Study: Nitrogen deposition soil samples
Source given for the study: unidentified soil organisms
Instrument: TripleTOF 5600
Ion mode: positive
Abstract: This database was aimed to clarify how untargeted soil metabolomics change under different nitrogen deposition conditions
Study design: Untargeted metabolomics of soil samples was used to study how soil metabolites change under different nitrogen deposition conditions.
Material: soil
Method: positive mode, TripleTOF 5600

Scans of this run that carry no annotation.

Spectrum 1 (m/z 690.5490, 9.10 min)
mz = { 84.0442, 126.0556, 138.0542, 144.0646, 168.0647, 186.0758, 204.0876, 409.1955, 433.4320, 451.4416, 487.4813, 637.4333, 637.4589, 690.5508 };
rel = { 5, 25, 15, 4, 13, 9, 100, 5, 3, 7, 15, 6, 3, 8 };

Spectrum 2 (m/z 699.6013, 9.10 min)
mz = { 353.2772, 367.2996, 382.3112, 384.3252, 399.3390, 401.3518, 663.5831, 681.5856, 699.6063 };
rel = { 3, 3, 9, 22, 21, 17, 100, 10, 34 };

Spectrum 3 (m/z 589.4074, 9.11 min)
mz = { 109.1036, 145.0285, 177.0543, 282.2784, 291.2722, 308.2916, 409.3454 };
rel = { 4, 13, 100, 12, 9, 9, 55 };

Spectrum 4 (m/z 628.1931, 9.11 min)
mz = { 73.0477, 147.0647, 207.0332, 223.0631, 266.9982, 281.0521, 297.0806, 341.0185, 355.0710, 371.1008, 429.0944, 445.1212 };
rel = { 9, 4, 11, 27, 29, 29, 8, 26, 100, 67, 11, 18 };

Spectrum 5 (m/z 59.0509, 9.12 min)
mz = { 41.0413, 42.0157, 43.0208, 59.0479 };
rel = { 6, 8, 100, 6 };

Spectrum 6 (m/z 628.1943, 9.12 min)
mz = { 73.0485, 207.0323, 223.0635, 266.9984, 281.0514, 297.0857, 341.0186, 355.0686, 371.1035, 429.0861, 445.1187 };
rel = { 11, 10, 27, 35, 29, 10, 22, 100, 72, 15, 17 };

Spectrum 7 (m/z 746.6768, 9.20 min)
mz = { 355.2997, 384.3249, 401.3510, 665.5923, 666.5874, 683.6002, 701.6118, 723.5957, 746.6700 };
rel = { 4, 36, 30, 100, 4, 24, 52, 40, 9 };

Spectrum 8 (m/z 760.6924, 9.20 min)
mz = { 384.3250, 401.3495, 665.5969, 683.6095, 701.6176, 760.6895 };
rel = { 37, 30, 100, 18, 50, 9 };

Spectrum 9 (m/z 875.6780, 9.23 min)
mz = { 195.0367, 364.3628, 381.3799, 645.6280, 646.6281, 663.6380, 681.6448, 875.6862 };
rel = { 17, 3, 9, 74, 4, 26, 100, 13 };

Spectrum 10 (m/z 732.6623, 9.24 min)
mz = { 197.1246, 355.3028, 364.3621, 367.2998, 381.3813, 381.3997, 384.3301, 401.3543, 645.6266, 645.6470, 665.6005, 667.5961, 683.6051, 701.6198, 726.5999, 726.6180, 726.6449 };
rel = { 4, 4, 12, 5, 7, 6, 31, 25, 13, 8, 100, 10, 17, 46, 6, 13, 4 };

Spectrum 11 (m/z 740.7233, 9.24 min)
mz = { 100.1133, 364.3603, 381.3825, 645.6282, 663.6339, 681.6476 };
rel = { 3, 10, 30, 100, 27, 94 };

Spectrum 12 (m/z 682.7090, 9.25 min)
mz = { 100.1130, 364.3591, 365.3618, 381.3859, 382.3875, 646.6308, 647.6387, 664.6423 };
rel = { 5, 4, 8, 17, 50, 100, 49, 31 };

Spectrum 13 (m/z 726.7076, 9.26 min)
mz = { 364.3563, 381.3829, 645.6273, 646.6380, 663.6325, 681.6475 };
rel = { 11, 34, 100, 3, 33, 80 };

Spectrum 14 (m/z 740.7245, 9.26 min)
mz = { 100.1123, 364.3608, 381.3796, 645.6284, 663.6384, 681.6471, 726.5855 };
rel = { 3, 8, 30, 100, 26, 90, 3 };

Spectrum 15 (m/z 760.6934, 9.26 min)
mz = { 355.2990, 384.3268, 401.3525, 665.5961, 683.6038, 701.6161, 760.6920 };
rel = { 3, 35, 31, 100, 20, 52, 8 };

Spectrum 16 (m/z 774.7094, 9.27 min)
mz = { 74.0979, 384.3192, 384.3459, 401.3494, 411.3632, 412.3654, 427.3667, 665.5920, 665.6312, 666.6235, 683.6072, 701.6217, 721.6008, 739.5169, 739.5743, 756.5427, 756.5854, 774.7073 };
rel = { 26, 8, 3, 12, 10, 4, 3, 50, 10, 7, 17, 53, 4, 4, 4, 5, 9, 100 };

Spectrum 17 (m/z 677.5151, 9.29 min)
mz = { 71.0884, 86.0985, 149.0200, 227.1669, 245.1931, 269.1822, 285.2876, 393.3052, 394.3026, 395.1830, 519.3945, 595.4376, 636.5438, 659.4677, 659.5139, 660.4623, 660.4837 };
rel = { 9, 26, 27, 8, 52, 36, 19, 44, 50, 44, 13, 54, 28, 71, 57, 43, 100 };

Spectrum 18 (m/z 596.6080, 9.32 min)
mz = { 276.2801, 277.2818, 284.2948, 285.2989, 286.3008, 287.3058, 294.2860, 295.2911, 296.2935, 310.3105, 311.3145, 312.3184, 313.3197 };
rel = { 5, 4, 29, 100, 78, 35, 7, 8, 4, 15, 33, 43, 20 };

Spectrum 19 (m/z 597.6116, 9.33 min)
mz = { 69.0710, 97.0975, 106.0804, 107.0482, 109.0981, 151.1381, 277.2750, 284.2962, 285.2965, 286.3020, 287.3051, 288.3020, 295.2896, 296.2904, 310.3056, 311.3137, 312.3198, 313.3191 };
rel = { 4, 7, 5, 3, 7, 6, 6, 53, 100, 81, 62, 17, 10, 6, 6, 28, 45, 51 };

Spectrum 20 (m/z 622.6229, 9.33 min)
mz = { 83.0868, 97.1023, 98.1042, 111.1173, 135.1154, 275.2752, 276.2790, 277.2803, 293.2811, 294.2847, 295.2867, 296.2939, 310.3148, 311.3148, 312.3172, 313.3174 };
rel = { 4, 6, 3, 3, 4, 7, 16, 7, 8, 15, 15, 4, 21, 88, 100, 35 };

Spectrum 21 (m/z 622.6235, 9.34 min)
mz = { 83.0860, 95.0854, 97.1013, 114.0919, 275.2708, 276.2773, 277.2796, 293.2841, 294.2873, 295.2918, 296.2963, 310.3106, 311.3141, 312.3175, 313.3205, 622.6293 };
rel = { 4, 3, 4, 3, 5, 11, 10, 7, 13, 14, 5, 42, 79, 100, 32, 4 };

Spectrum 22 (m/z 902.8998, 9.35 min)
mz = { 275.2742, 284.2949, 285.2960, 293.2782, 310.3108, 593.5993, 619.6154 };
rel = { 7, 100, 3, 5, 83, 24, 16 };

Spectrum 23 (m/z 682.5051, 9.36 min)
mz = { 100.1124, 310.3096, 364.3575, 365.3564, 381.3823, 382.3871, 646.6298, 664.6418 };
rel = { 4, 5, 4, 7, 13, 25, 100, 25 };

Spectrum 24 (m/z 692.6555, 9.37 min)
mz = { 67.0565, 109.1000, 111.1201, 125.1305, 135.1182, 223.2013, 275.2645, 284.2950, 285.2977, 286.3011, 293.2849, 310.3110, 311.3144, 312.3175, 347.3324, 365.3421, 383.3579, 657.4986 };
rel = { 3, 4, 6, 4, 4, 4, 6, 44, 100, 23, 12, 65, 11, 6, 17, 55, 10, 7 };

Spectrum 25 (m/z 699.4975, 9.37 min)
mz = { 105.0727, 199.1104, 245.2274, 382.2994, 382.3195, 384.3292, 399.3340, 401.3612, 419.3548, 487.3617, 586.3987, 586.4312, 663.5638, 663.5964, 663.6299, 669.5101, 681.5808, 681.6525 };
rel = { 12, 22, 24, 15, 38, 75, 15, 100, 8, 34, 9, 70, 64, 79, 10, 40, 70, 30 };

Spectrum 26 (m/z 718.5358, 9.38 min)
mz = { 355.3002, 384.3261, 401.3527, 665.5966, 683.6085, 701.6166 };
rel = { 5, 41, 34, 100, 22, 44 };

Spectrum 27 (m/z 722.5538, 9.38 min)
mz = { 301.1500, 310.3171, 355.2966, 367.3051, 384.3221, 401.3542, 411.3846, 413.2638, 413.3393, 413.4005, 414.2683, 665.5914, 669.6049, 687.6262, 701.5967, 704.4916, 705.6024, 705.6332 };
rel = { 4, 11, 12, 6, 67, 23, 6, 100, 16, 4, 4, 25, 12, 4, 3, 10, 5, 7 };

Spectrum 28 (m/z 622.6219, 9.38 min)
mz = { 83.0873, 95.0854, 97.1019, 109.1021, 111.1164, 135.1163, 275.2724, 276.2772, 277.2785, 293.2835, 294.2874, 295.2917, 310.3112, 311.3142, 312.3171, 313.3174, 407.4232, 622.6228 };
rel = { 7, 4, 6, 4, 4, 4, 8, 13, 10, 10, 13, 13, 58, 93, 100, 41, 4, 4 };

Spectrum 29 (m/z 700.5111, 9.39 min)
mz = { 71.0871, 113.1336, 149.0233, 167.0342, 261.1476, 279.1596, 310.3054, 355.2959, 367.3039, 384.3267, 391.2831, 401.3514, 647.4697, 664.5828, 665.5162, 665.5978, 682.5906, 683.5963 };
rel = { 5, 9, 72, 29, 7, 20, 6, 13, 3, 53, 82, 38, 4, 15, 6, 100, 5, 16 };

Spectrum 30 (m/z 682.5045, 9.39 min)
mz = { 100.1118, 245.1849, 310.3087, 364.3564, 365.3611, 381.3831, 382.3864, 421.3354, 552.4383, 646.6310, 664.6375, 665.5190 };
rel = { 4, 6, 6, 6, 6, 11, 26, 5, 4, 100, 27, 11 };

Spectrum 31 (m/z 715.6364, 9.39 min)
mz = { 364.3561, 367.2938, 381.3893, 382.3836, 384.3126, 384.3300, 393.3527, 398.3279, 398.3432, 401.3498, 415.3694, 421.3488, 646.6187, 646.6409, 679.6078, 697.6009, 697.6581, 715.6335 };
rel = { 6, 6, 21, 24, 7, 11, 4, 4, 7, 11, 18, 7, 5, 12, 100, 10, 5, 20 };

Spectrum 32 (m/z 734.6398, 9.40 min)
mz = { 237.1663, 269.1883, 293.2850, 353.2903, 398.3652, 401.3503, 407.3411, 407.3832, 425.3365, 663.5629, 667.6312, 681.5896, 681.6281, 699.5861, 699.6053, 717.3171, 717.6025, 717.6249 };
rel = { 9, 18, 13, 23, 24, 18, 51, 9, 100, 20, 12, 63, 38, 28, 12, 12, 35, 10 };

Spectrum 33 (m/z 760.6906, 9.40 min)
mz = { 332.2892, 384.3248, 401.3541, 425.3316, 433.3549, 433.4078, 451.3637, 451.4057, 477.3555, 665.5791, 665.6002, 683.5883, 683.6363, 701.6144, 760.6968 };
rel = { 10, 58, 47, 6, 4, 4, 6, 6, 4, 40, 100, 18, 9, 72, 12 };

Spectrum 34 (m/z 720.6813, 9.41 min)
mz = { 375.3601, 384.3272, 385.3275, 386.3274, 393.3713, 401.3487, 402.3516, 403.3576, 411.3201, 411.3827, 665.5651, 665.6121, 667.5998, 685.6160, 687.5120, 702.6359, 703.6213 };
rel = { 4, 12, 22, 13, 4, 7, 17, 10, 5, 20, 5, 4, 100, 19, 8, 4, 42 };

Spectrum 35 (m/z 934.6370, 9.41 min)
mz = { 415.1772, 471.2357, 527.3037, 563.2223, 581.2311, 581.2567, 583.3558, 619.2852, 637.2958, 639.4280, 675.3538, 693.3556, 731.4149, 749.4251, 787.4482, 805.4777, 861.5610, 934.6373 };
rel = { 15, 19, 38, 10, 14, 6, 9, 13, 30, 8, 18, 24, 27, 42, 5, 8, 5, 100 };

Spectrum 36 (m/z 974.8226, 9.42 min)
mz = { 245.1856, 358.2755, 421.3414, 552.4398, 637.5388, 665.4705, 665.5164, 939.5942, 939.6262, 974.8145 };
rel = { 22, 6, 13, 17, 8, 4, 100, 5, 5, 4 };

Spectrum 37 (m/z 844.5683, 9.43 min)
mz = { 80.0507, 107.0474, 133.0645, 145.0648, 159.0801, 161.1360, 163.0768, 177.0475, 177.0870, 179.0604, 201.0966, 277.1263, 295.1337, 310.3149, 325.1489, 505.2526, 724.5880, 844.5807 };
rel = { 10, 30, 9, 21, 24, 22, 90, 21, 10, 10, 22, 13, 33, 14, 31, 9, 10, 100 };

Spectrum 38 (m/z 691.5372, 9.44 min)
mz = { 86.0981, 199.1792, 245.1840, 332.2856, 332.2930, 333.2925, 358.2628, 381.2919, 382.2972, 382.3142, 419.3550, 447.3540, 465.3713, 578.4451, 638.5023, 655.4953, 663.5447, 673.4628 };
rel = { 28, 12, 65, 17, 10, 29, 12, 77, 100, 24, 16, 71, 25, 60, 11, 11, 12, 11 };

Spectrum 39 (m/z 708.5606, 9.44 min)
mz = { 86.0970, 199.1793, 227.1737, 245.1855, 310.3090, 358.2662, 419.3614, 427.2690, 447.3553, 465.3676, 550.4551, 560.4489, 578.4542, 655.5496, 673.5087, 690.5926, 691.5298, 708.5703 };
rel = { 16, 8, 6, 35, 8, 5, 15, 4, 33, 11, 4, 10, 29, 4, 6, 6, 100, 13 };

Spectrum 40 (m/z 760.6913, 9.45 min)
mz = { 367.3026, 384.3248, 401.3520, 419.3693, 433.3993, 451.4149, 665.5570, 665.5981, 666.6075, 683.6055, 701.6235 };
rel = { 3, 36, 35, 4, 8, 4, 3, 100, 5, 22, 37 };

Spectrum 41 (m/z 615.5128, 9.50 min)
mz = { 69.0714, 86.0973, 95.0889, 119.0892, 318.2513, 363.2071, 409.3385, 597.4847, 615.5172 };
rel = { 22, 49, 13, 43, 94, 100, 80, 32, 65 };

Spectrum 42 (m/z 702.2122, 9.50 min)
mz = { 223.0658, 266.9999, 281.0518, 341.0179, 355.0722, 371.1021, 384.3272, 385.3296, 401.3539, 402.3583, 429.0893, 445.1210, 665.5974, 666.6014, 684.6129 };
rel = { 3, 5, 5, 7, 14, 11, 16, 31, 12, 19, 8, 5, 7, 100, 20 };

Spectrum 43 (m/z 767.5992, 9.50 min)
mz = { 147.1155, 150.0602, 269.1333, 297.1250, 578.5195, 714.4581, 732.5417, 750.5186, 767.6070 };
rel = { 1, 9, 3, 10, 16, 5, 23, 5, 100 };

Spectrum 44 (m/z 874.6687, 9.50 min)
mz = { 267.1956, 310.3199, 311.2799, 467.3576, 479.3822, 565.4939, 597.4933, 676.5907, 694.5740, 694.6158, 712.6263, 821.5468, 821.5701, 838.5848, 838.6002, 839.5699, 856.6140, 874.6575 };
rel = { 18, 13, 15, 12, 13, 17, 14, 65, 15, 27, 4, 8, 8, 12, 21, 29, 51, 100 };

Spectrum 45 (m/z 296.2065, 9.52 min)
mz = { 45.0367, 55.0557, 57.0714, 69.0714, 73.0303, 87.0441, 89.0607, 101.0958, 133.0850, 177.1190, 195.1319, 251.1869 };
rel = { 51, 17, 17, 15, 82, 3, 96, 22, 4, 35, 31, 100 };

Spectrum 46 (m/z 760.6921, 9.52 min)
mz = { 355.3049, 367.2996, 384.3283, 401.3523, 415.1468, 431.1697, 431.1907, 665.5981, 666.5775, 683.6168, 693.6392, 701.5732, 701.6207 };
rel = { 3, 4, 33, 30, 22, 16, 3, 100, 3, 20, 3, 4, 36 };

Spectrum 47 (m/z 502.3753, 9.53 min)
mz = { 89.0637, 95.0892, 122.0969, 177.1133, 385.0991, 399.1079, 400.1288, 401.1330, 405.3629, 415.1168, 415.1449, 416.1437, 416.1654, 431.1670, 431.2015, 467.3950, 467.4080, 485.3477 };
rel = { 5, 4, 8, 7, 15, 14, 7, 10, 9, 7, 88, 7, 18, 100, 16, 14, 8, 10 };

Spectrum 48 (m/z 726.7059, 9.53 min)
mz = { 100.1145, 364.3615, 381.3814, 645.5662, 645.6282, 663.6345, 663.6569, 681.6378, 681.6648, 690.5627, 709.5656 };
rel = { 5, 7, 24, 4, 100, 17, 6, 30, 25, 4, 14 };

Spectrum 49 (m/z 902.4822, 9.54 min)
mz = { 120.0805, 276.2708, 315.1127, 331.2023, 364.1666, 381.3831, 424.3604, 460.3300, 540.2539, 547.2856, 572.2985, 645.6314, 687.3259, 726.6159, 867.6061, 870.4069, 870.4482, 902.4761 };
rel = { 6, 5, 5, 9, 5, 9, 6, 58, 100, 5, 5, 8, 35, 6, 5, 16, 25, 70 };

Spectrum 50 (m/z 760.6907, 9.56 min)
mz = { 355.3015, 367.2959, 384.3263, 401.3519, 665.5973, 666.5979, 683.6102, 701.6187, 760.6940 };
rel = { 7, 4, 39, 28, 100, 4, 14, 49, 10 };

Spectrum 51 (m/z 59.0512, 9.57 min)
mz = { 41.0429, 42.0149, 43.0204, 53.0036, 59.0537 };
rel = { 6, 11, 100, 4, 6 };

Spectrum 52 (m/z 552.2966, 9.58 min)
mz = { 107.0491, 121.0651, 133.0645, 145.0656, 147.0827, 159.0810, 163.0740, 177.0909, 189.0909, 223.1374, 265.1328, 277.1238, 307.1497, 325.1488, 385.1978, 453.3895, 475.2157, 552.2930 };
rel = { 34, 14, 44, 32, 32, 21, 100, 15, 10, 11, 23, 20, 16, 28, 12, 13, 17, 59 };

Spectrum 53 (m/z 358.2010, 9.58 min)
mz = { 46.0689, 69.0701, 80.0508, 87.0407, 172.1372, 229.0324, 298.3105, 341.0946 };
rel = { 23, 4, 100, 5, 13, 15, 48, 14 };

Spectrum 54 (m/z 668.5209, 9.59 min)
mz = { 241.1119, 298.3040, 311.2995, 337.2856, 369.2287, 386.3349, 403.3673, 424.3514, 479.3784, 493.3665, 493.3889, 533.4083, 615.4980, 615.5314, 633.5398, 650.5716, 650.5932, 651.4347 };
rel = { 20, 96, 60, 24, 99, 51, 26, 35, 47, 100, 38, 50, 32, 21, 81, 33, 22, 88 };

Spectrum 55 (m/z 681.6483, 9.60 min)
mz = { 100.1110, 364.3564, 381.3818, 645.6229, 663.6340, 681.6475 };
rel = { 5, 10, 36, 100, 27, 49 };

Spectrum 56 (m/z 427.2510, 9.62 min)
mz = { 81.0721, 147.1085, 162.9681, 164.9865, 179.0015, 185.1326, 205.0083, 247.0621, 261.0809, 263.0582, 329.1384, 329.1523, 427.2487 };
rel = { 2, 3, 2, 35, 71, 2, 4, 17, 9, 5, 7, 4, 100 };

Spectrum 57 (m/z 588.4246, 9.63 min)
mz = { 46.0695, 60.0843, 81.0737, 89.0598, 95.0846, 97.1061, 102.1278, 107.0517, 165.0930, 177.1302, 253.2088, 535.4845, 552.5143, 553.4763, 570.4459 };
rel = { 29, 4, 4, 4, 23, 14, 19, 10, 12, 31, 8, 76, 78, 100, 45 };

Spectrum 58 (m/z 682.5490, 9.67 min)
mz = { 100.1123, 217.1553, 364.3590, 365.3587, 381.3849, 382.3876, 449.3720, 566.4562, 646.6293, 664.6369, 665.5192 };
rel = { 4, 6, 5, 8, 18, 19, 6, 6, 100, 29, 17 };

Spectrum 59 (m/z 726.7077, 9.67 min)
mz = { 364.3651, 381.3882, 421.3795, 423.3513, 578.4749, 645.5818, 645.6276, 663.6259, 663.6582, 673.5287, 681.6489, 681.6873, 691.5214, 691.5464, 708.5697, 708.6292, 709.5494, 709.5838 };
rel = { 10, 22, 10, 5, 6, 4, 100, 8, 10, 9, 67, 9, 4, 9, 14, 5, 9, 4 };

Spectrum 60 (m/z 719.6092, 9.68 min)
mz = { 384.3261, 385.3286, 401.3482, 402.3550, 666.6006, 684.6090, 702.6207, 719.6077 };
rel = { 21, 25, 7, 22, 100, 21, 53, 4 };

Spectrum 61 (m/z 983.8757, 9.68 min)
mz = { 384.3256, 401.3528, 665.5953, 683.6144, 724.6049, 947.8502, 965.8572, 983.8727 };
rel = { 12, 13, 60, 4, 100, 5, 17, 56 };

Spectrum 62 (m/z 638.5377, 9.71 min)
mz = { 60.0839, 80.0480, 93.0715, 95.0868, 123.1178, 179.1822, 265.1813, 273.2109, 311.2608, 313.2742, 585.4274, 585.4615, 603.4507, 603.4789, 603.5396, 620.5967, 620.6249, 636.4355 };
rel = { 10, 9, 10, 10, 8, 3, 16, 8, 9, 51, 6, 18, 43, 31, 25, 100, 19, 19 };

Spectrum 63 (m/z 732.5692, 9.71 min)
mz = { 325.3200, 384.3250, 401.3461, 534.4839, 552.5085, 665.5916, 669.6121, 678.6003, 679.6051, 683.5876, 683.6320, 686.4230, 697.4709, 697.5002, 697.5778, 701.5967, 701.6130, 714.6406 };
rel = { 19, 70, 22, 27, 52, 100, 15, 15, 19, 15, 34, 15, 30, 19, 30, 19, 63, 31 };

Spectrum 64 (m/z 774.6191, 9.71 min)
mz = { 74.0974, 384.3312, 409.3495, 411.3438, 412.3609, 594.5360, 665.6090, 667.5067, 683.5950, 693.6404, 721.5238, 721.5495, 721.5690, 739.5368, 739.5681, 739.6227, 756.5432, 774.6075 };
rel = { 43, 41, 30, 34, 51, 15, 100, 16, 28, 28, 42, 17, 11, 40, 46, 40, 23, 61 };

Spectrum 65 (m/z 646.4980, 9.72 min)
mz = { 100.1111, 117.0670, 137.1310, 169.0970, 313.2754, 330.2802, 381.3803, 611.4659, 611.5396, 629.5373 };
rel = { 11, 5, 5, 22, 8, 57, 22, 78, 100, 28 };

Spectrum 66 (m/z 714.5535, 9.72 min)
mz = { 107.0504, 121.1037, 133.0652, 163.0763, 185.1173, 341.2948, 385.3222, 403.3714, 414.3707, 552.5074, 660.5645, 660.6050, 661.5438, 669.6241, 678.6134, 678.6364, 679.4982, 696.6021 };
rel = { 30, 21, 25, 31, 26, 35, 75, 43, 39, 23, 74, 74, 37, 25, 81, 37, 100, 89 };

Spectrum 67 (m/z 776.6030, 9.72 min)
mz = { 95.0854, 186.1411, 384.3407, 447.3371, 578.4979, 665.5878, 731.6653, 741.5085, 741.5970, 759.6245 };
rel = { 18, 50, 36, 19, 22, 95, 25, 100, 38, 51 };

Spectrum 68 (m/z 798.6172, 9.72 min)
mz = { 131.0867, 143.1086, 235.2086, 259.2090, 727.5716, 739.4780, 745.5764, 763.5750, 780.5407, 780.5841, 780.6848, 798.6191 };
rel = { 3, 4, 9, 14, 8, 32, 24, 8, 25, 66, 16, 100 };

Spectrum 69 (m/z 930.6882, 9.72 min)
mz = { 267.1991, 291.1834, 540.2648, 679.5179, 831.6233, 895.7147 };
rel = { 30, 10, 100, 32, 53, 18 };

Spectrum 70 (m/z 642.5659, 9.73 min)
mz = { 105.0696, 111.0426, 119.0493, 129.0529, 239.2393, 385.2924, 505.3564, 579.4928, 607.5121, 625.4029, 626.4243 };
rel = { 84, 5, 4, 4, 4, 13, 13, 14, 9, 100, 7 };

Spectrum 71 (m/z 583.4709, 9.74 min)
mz = { 81.0729, 101.0581, 121.0639, 263.2297, 397.3436, 423.3619, 565.4312, 565.4741, 565.5504 };
rel = { 3, 7, 4, 4, 17, 100, 8, 11, 6 };

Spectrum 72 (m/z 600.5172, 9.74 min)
mz = { 69.0748, 93.0723, 109.1024, 237.2010, 264.2666, 265.2076, 280.2609, 284.2971, 292.2676, 310.2784, 397.3478, 534.4937, 546.5037, 547.4660, 564.5085, 565.4446, 565.4942, 582.5401 };
rel = { 8, 7, 4, 3, 3, 13, 15, 10, 9, 5, 10, 14, 5, 21, 100, 7, 23, 37 };

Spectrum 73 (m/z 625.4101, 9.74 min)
mz = { 71.0949, 105.0704, 149.1313, 163.1496, 354.2517, 363.0789, 363.0902, 364.0920, 572.4606, 589.5647, 607.5443 };
rel = { 7, 100, 5, 15, 6, 17, 6, 8, 14, 14, 22 };

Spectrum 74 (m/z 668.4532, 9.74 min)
mz = { 105.0679, 337.2722, 338.3376, 339.2927, 351.2475, 353.2713, 381.2699, 493.4012, 493.4287, 597.5031, 615.5011, 633.4494, 633.4847, 633.5060, 633.5464, 650.5833, 651.4249, 668.4594 };
rel = { 21, 16, 16, 31, 28, 24, 17, 28, 14, 21, 100, 16, 16, 64, 37, 19, 87, 16 };
